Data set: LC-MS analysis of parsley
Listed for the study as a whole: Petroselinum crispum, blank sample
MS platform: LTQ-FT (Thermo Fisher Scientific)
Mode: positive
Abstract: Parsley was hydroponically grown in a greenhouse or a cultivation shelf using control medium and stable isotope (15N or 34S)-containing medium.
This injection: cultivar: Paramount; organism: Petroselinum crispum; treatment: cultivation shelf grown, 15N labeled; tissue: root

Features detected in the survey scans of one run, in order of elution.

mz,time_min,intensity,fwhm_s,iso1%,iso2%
591.170,46.14,3.6e4,17,-,-
475.180,46.14,2.0e4,14,-,-
453.138,46.14,2.0e4,14,-,-
585.182,46.14,1.9e4,17,-,-
771.279,46.14,1.4e4,10,-,-
543.185,46.19,7.0e4,18,58,-
587.255,46.26,3.6e4,16,-,-
849.297,46.26,2.4e4,50,-,-
667.151,46.32,6.9e4,15,29,-
813.206,46.32,5.0e4,15,-,-
867.305,46.32,2.7e4,32,-,-
641.223,46.35,8.0e4,19,-,-
723.208,46.35,2.9e4,15,-,-
473.203,46.35,2.3e4,19,-,-
903.341,46.35,1.7e4,33,-,-
439.657,46.35,1.3e4,37,-,-
1253.404,46.38,3.7e4,18,65,-
739.256,46.38,3.2e4,15,-,-
293.092,46.38,2.9e4,26,-,-
732.287,46.38,2.5e4,16,-,-
703.225,46.38,2.2e4,12,-,-
603.253,46.38,1.1e4,22,-,-
711.227,46.43,6.9e4,39,34,-
734.301,46.43,4.0e4,16,-,-
721.248,46.43,3.3e4,18,-,-
788.160,46.43,2.5e4,18,-,-
675.748,46.43,2.2e4,18,-,-
690.115,46.43,1.5e4,18,-,-
635.212,46.50,7.9e4,18,32,-
313.091,46.50,6.4e4,18,-,-
1265.391,46.50,6.1e4,16,-,-
727.199,46.50,4.7e4,18,-,-
685.213,46.50,3.3e4,22,-,-
962.244,46.50,3.2e4,73,-,-
1120.609,46.50,2.3e4,47,-,-
323.127,46.50,2.1e4,22,-,-
688.236,46.50,1.6e4,18,-,-
613.696,46.56,2.4e4,43,-,-
199.029,46.56,1.5e4,90,-,-
594.997,46.56,1.4e4,18,-,-
694.081,46.62,1.2e4,15,-,-
499.251,46.68,6.6e4,15,-,-
357.133,46.68,5.8e4,22,-,-
633.253,46.68,4.2e4,25,-,-
1245.310,46.75,6.1e4,14,-,-
632.252,46.75,1.4e4,21,-,-
587.256,46.81,4.7e4,10,-,-
657.215,46.81,3.3e4,37,51,-
693.253,46.81,2.5e4,39,-,-
819.282,46.81,1.3e4,18,-,-
615.788,46.81,1.1e4,25,-,-
1215.298,46.86,6.3e4,25,57,-
745.094,46.86,6.3e4,20,-,-
737.229,46.86,4.9e4,17,-,-
1339.416,46.86,3.1e4,21,-,-
650.962,46.86,2.2e4,20,-,-
551.319,46.86,1.7e4,17,-,-
563.840,46.86,1.6e4,29,-,-
746.099,46.92,5.8e4,20,-,-
675.114,46.92,2.1e4,13,-,-
651.471,46.92,1.7e4,17,-,-
610.565,46.92,1.3e4,51,-,-
563.832,46.92,1.3e4,26,-,-
1193.320,46.97,1.0e5,14,57,-
425.088,46.97,1.2e4,33,-,-
815.275,47.03,1.3e5,32,42,-
561.194,47.03,6.0e4,26,-,-
667.218,47.03,4.3e4,15,-,-
727.260,47.03,3.6e4,15,-,-
560.196,47.03,2.8e4,15,-,-
613.225,47.03,2.7e4,15,-,-
555.222,47.09,1.2e5,23,32,-
451.087,47.09,4.6e4,19,-,-
459.149,47.16,1.1e5,23,-,-
477.173,47.16,6.9e4,20,-,-
591.257,47.16,3.7e4,20,-,-
979.323,47.23,9.9e4,17,50,-
706.270,47.23,5.1e4,25,-,-
817.276,47.23,2.3e4,24,-,-
689.241,47.23,2.0e4,17,-,-
711.227,47.30,1.5e5,21,39,-
707.267,47.30,1.4e5,21,45,-
746.265,47.30,9.9e4,17,-,-
435.199,47.30,7.2e4,17,-,-
439.156,47.30,5.7e4,21,40,-
341.138,47.30,4.6e4,25,-,-
1083.262,47.37,1.1e5,22,-,-
641.219,47.37,3.1e4,25,-,-
753.299,47.45,8.0e4,20,-,-
929.361,47.45,5.8e4,24,-,-
770.318,47.45,5.4e4,24,-,-
857.304,47.45,5.2e4,21,-,-
875.309,47.45,4.6e4,30,49,-
543.185,47.53,7.4e4,18,-,-
1339.396,47.53,2.2e4,20,-,-
581.165,47.58,1.2e5,17,-,-
469.228,47.58,8.4e4,17,-,-
339.092,47.58,4.8e4,14,-,-
486.254,47.58,4.2e4,14,-,-
1301.801,47.63,4.2e4,39,-,-
670.135,47.63,3.9e4,14,-,-
715.286,47.68,3.2e4,12,-,-
1124.132,47.74,4.1e4,28,-,-
651.389,47.79,6.2e4,36,-,-
563.837,47.79,5.3e4,39,-,-
481.779,47.79,4.0e4,25,-,-
650.474,47.79,2.3e4,39,-,-
516.972,47.84,5.9e4,44,-,-
651.473,47.84,5.3e4,30,-,-
650.881,47.84,4.5e4,30,-,-
748.636,47.84,4.4e4,25,-,-
847.066,47.84,3.3e4,27,-,-
650.228,47.84,2.1e4,38,-,-
519.113,47.90,8.3e4,33,-,-
962.244,47.90,7.9e4,47,-,-
519.212,47.90,7.9e4,49,-,-
967.420,47.90,6.9e4,58,-,-
673.222,47.90,5.7e4,61,-,-
561.195,47.90,5.6e4,65,-,-
650.925,47.90,5.6e4,33,94,-
560.320,47.90,5.4e4,25,-,-
671.970,47.90,2.8e4,25,-,-
653.057,47.90,2.1e4,31,-,-
691.075,47.94,9.9e4,23,-,-
517.717,47.94,6.8e4,75,-,-
562.953,47.94,6.1e4,52,-,-
959.685,47.94,5.1e4,32,-,-
612.648,47.94,5.0e4,45,-,-
130.234,47.94,4.7e4,36,-,-
614.290,47.99,1.1e5,27,-,-
1120.601,47.99,6.5e4,35,-,-
677.024,47.99,5.2e4,24,-,-
518.465,47.99,5.0e4,52,-,-
614.741,47.99,4.8e4,63,-,-
746.100,48.13,6.5e4,44,-,-
715.192,48.19,8.4e4,14,-,-
767.256,48.19,7.6e4,18,-,-
535.108,48.19,6.8e4,14,-,-
560.321,48.32,2.5e4,64,-,-
391.283,48.32,2.4e4,70,-,-
907.296,48.37,4.8e4,13,-,-
753.273,48.37,3.7e4,25,-,-
505.204,48.47,1.3e5,18,-,-
743.261,48.47,1.1e5,14,-,-
372.134,48.47,9.0e4,14,-,-
463.123,48.47,8.2e4,18,21,-
797.227,48.47,7.9e4,21,-,-
439.156,48.47,5.1e4,18,37,-
520.720,48.47,2.0e4,36,-,-
681.025,48.54,3.0e4,39,-,-
717.282,48.61,3.4e4,43,-,-
665.172,48.67,6.7e4,16,-,-
692.191,48.67,2.8e4,29,-,-
681.380,48.67,2.0e4,38,-,-
703.154,48.67,1.5e4,25,-,-
301.070,48.73,1.6e5,38,16,-
551.139,48.73,8.0e4,20,-,-
776.111,48.73,5.5e4,33,-,-
967.430,48.73,3.3e4,16,-,-
727.260,48.73,2.6e4,20,-,-
682.052,48.73,2.2e4,29,-,-
681.424,48.73,1.9e4,29,-,-
671.962,48.73,1.7e4,26,-,-
446.165,48.80,5.4e4,17,-,-
675.754,48.80,3.0e4,59,-,-
681.469,48.80,1.4e4,30,-,-
523.287,48.88,1.1e5,13,-,-
699.280,48.88,3.4e4,26,-,-
543.183,48.95,3.4e4,49,-,-
679.234,48.95,1.7e4,22,-,-
573.253,49.02,1.1e5,22,-,-
565.154,49.02,9.7e4,235,39,-
687.232,49.02,6.0e4,30,-,-
697.251,49.02,5.8e4,22,-,-
733.280,49.02,5.4e4,22,-,-
705.250,49.02,1.9e4,17,-,-
706.254,49.02,1.5e4,39,-,-
743.259,49.10,1.4e5,22,-,-
372.134,49.10,1.2e5,17,-,-
1052.337,49.10,5.4e4,22,-,-
825.262,49.10,3.2e4,31,-,-
747.098,49.10,3.1e4,28,-,-
959.676,49.10,2.9e4,100,-,-
843.097,49.17,4.4e4,78,-,-
737.314,49.17,2.0e4,33,-,-
465.247,49.17,1.8e4,18,-,-
791.077,49.24,4.1e4,19,-,-
775.102,49.24,3.5e4,23,-,-
877.298,49.24,3.0e4,35,-,-
748.644,49.24,2.6e4,100,-,-
481.778,49.32,1.9e4,29,-,-
612.645,49.40,2.8e4,68,-,-
909.295,49.40,1.9e4,44,-,-
613.694,49.48,2.0e4,44,-,-
440.163,49.57,1.1e5,30,34,-
575.140,49.57,6.5e4,27,29,-
777.308,49.64,1.1e5,25,-,-
773.350,49.64,8.9e4,25,46,-
689.295,49.64,4.3e4,34,-,-
793.281,49.64,3.9e4,21,-,-
